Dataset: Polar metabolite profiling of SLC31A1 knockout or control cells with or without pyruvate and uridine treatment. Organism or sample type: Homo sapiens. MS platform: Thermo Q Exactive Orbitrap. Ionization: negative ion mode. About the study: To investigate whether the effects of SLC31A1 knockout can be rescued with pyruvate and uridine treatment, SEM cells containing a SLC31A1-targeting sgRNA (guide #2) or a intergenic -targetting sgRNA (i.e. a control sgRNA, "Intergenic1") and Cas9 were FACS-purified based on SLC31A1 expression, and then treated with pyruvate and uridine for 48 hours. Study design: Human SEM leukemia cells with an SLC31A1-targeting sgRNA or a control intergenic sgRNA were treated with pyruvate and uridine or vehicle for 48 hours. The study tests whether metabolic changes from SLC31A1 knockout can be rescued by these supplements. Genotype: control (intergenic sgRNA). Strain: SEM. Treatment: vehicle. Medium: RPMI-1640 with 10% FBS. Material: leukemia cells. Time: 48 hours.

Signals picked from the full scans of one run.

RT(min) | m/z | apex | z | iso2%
2.50 | 210.023 | 7.3e4 | - | -
2.52 | 261.937 | 6.5e5 | - | -
2.52 | 151.998 | 2.9e5 | - | -
2.52 | 192.067 | 1.5e5 | - | -
2.52 | 668.970 | 1.2e5 | - | -
2.52 | 147.067 | 1.1e5 | - | -
2.52 | 194.006 | 9.1e4 | - | -
2.52 | 148.983 | 8.8e4 | - | -
2.52 | 848.010 | 7.9e4 | - | -
2.55 | 179.056 | 2.7e5 | - | -
2.55 | 135.002 | 2.1e5 | - | -
2.55 | 149.042 | 2.0e5 | - | -
2.55 | 115.040 | 1.3e5 | - | -
2.55 | 257.981 | 1.1e5 | - | -
2.55 | 178.931 | 9.5e4 | - | -
2.55 | 169.087 | 9.2e4 | - | -
2.55 | 116.014 | 9.0e4 | - | -
2.55 | 147.987 | 8.6e4 | - | -
2.55 | 384.964 | 7.0e4 | - | -
2.57 | 83.014 | 7.5e5 | - | -
2.57 | 310.003 | 1.6e5 | 1 | -
2.57 | 847.007 | 1.6e5 | - | -
2.57 | 442.933 | 1.1e5 | - | -
2.57 | 151.040 | 8.2e4 | - | -
2.60 | 364.061 | 8.3e5 | 1 | -
2.60 | 149.994 | 4.8e5 | - | -
2.60 | 91.022 | 3.7e5 | - | -
2.60 | 449.970 | 2.4e5 | 1 | -
2.60 | 163.985 | 1.2e5 | - | -
2.60 | 247.073 | 9.4e4 | - | -
2.60 | 211.025 | 7.9e4 | - | -
2.60 | 185.155 | 7.9e4 | - | -
2.60 | 440.955 | 7.9e4 | - | -
2.60 | 71.890 | 7.0e4 | - | -
2.62 | 195.004 | 8.3e5 | - | -
2.62 | 468.953 | 3.9e5 | 1 | 13
2.62 | 168.013 | 8.1e4 | - | -
2.65 | 178.984 | 5.3e5 | - | -
2.65 | 120.995 | 1.4e5 | - | -
2.65 | 135.051 | 1.2e5 | - | -
2.65 | 153.067 | 9.6e4 | - | -
2.65 | 90.035 | 9.2e4 | - | -
2.65 | 187.098 | 8.4e4 | - | -
2.65 | 225.041 | 7.5e4 | - | -
2.67 | 115.004 | 1.6e5 | - | -
2.67 | 174.997 | 1.5e5 | - | -
2.67 | 194.007 | 1.0e5 | - | -
2.67 | 112.004 | 7.9e4 | - | -
2.70 | 128.035 | 5.9e5 | - | -
2.70 | 144.030 | 2.8e5 | - | -
2.70 | 130.931 | 2.7e5 | - | -
2.70 | 123.010 | 2.4e5 | - | -
2.70 | 179.003 | 1.6e5 | - | -
2.70 | 84.009 | 1.5e5 | - | -
2.70 | 143.072 | 1.2e5 | - | -
2.70 | 111.020 | 1.1e5 | - | -
2.70 | 297.026 | 9.5e4 | - | -
2.70 | 563.021 | 8.5e4 | - | -
2.70 | 348.978 | 8.4e4 | - | -
2.70 | 131.071 | 7.9e4 | - | -
2.70 | 126.020 | 7.8e4 | - | -
2.70 | 134.047 | 7.5e4 | - | -
2.72 | 448.967 | 1.0e6 | - | -
2.72 | 178.985 | 4.6e5 | - | -
2.72 | 353.050 | 4.2e5 | 1 | -
2.72 | 397.948 | 3.9e5 | - | -
2.72 | 533.992 | 3.5e5 | - | -
2.72 | 190.055 | 2.7e5 | - | -
2.72 | 192.999 | 1.1e5 | - | -
2.72 | 178.051 | 9.5e4 | - | -
2.72 | 399.058 | 9.4e4 | - | -
2.72 | 244.986 | 8.4e4 | - | -
2.72 | 99.020 | 8.4e4 | - | -
2.72 | 141.019 | 7.8e4 | - | -
2.72 | 147.986 | 7.0e4 | - | -
2.74 | 491.884 | 8.8e4 | - | -
2.75 | 100.040 | 6.4e5 | - | -
2.75 | 339.030 | 2.0e5 | - | -
2.75 | 149.042 | 1.8e5 | - | -
2.75 | 425.004 | 1.3e5 | - | -
2.75 | 223.980 | 1.1e5 | - | -
2.75 | 121.999 | 9.7e4 | - | -
2.75 | 181.062 | 9.4e4 | - | -
2.75 | 335.009 | 9.3e4 | - | -
2.77 | 534.995 | 8.3e4 | 1 | -
2.77 | 121.029 | 9.6e5 | 1 | -
2.77 | 490.881 | 5.5e5 | - | -
2.77 | 101.061 | 4.1e5 | - | -
2.77 | 179.992 | 3.9e5 | - | -
2.77 | 149.000 | 3.8e5 | - | -
2.77 | 407.002 | 2.6e5 | 1 | -
2.77 | 132.930 | 1.2e5 | - | -
2.77 | 415.008 | 1.1e5 | - | -
2.77 | 196.007 | 8.1e4 | - | -
2.77 | 370.973 | 7.8e4 | - | -
2.77 | 185.082 | 7.5e4 | - | -
2.77 | 194.006 | 7.4e4 | - | -
2.77 | 195.012 | 7.2e4 | - | -
2.80 | 131.035 | 9.6e4 | - | -
2.80 | 86.025 | 9.2e4 | - | -
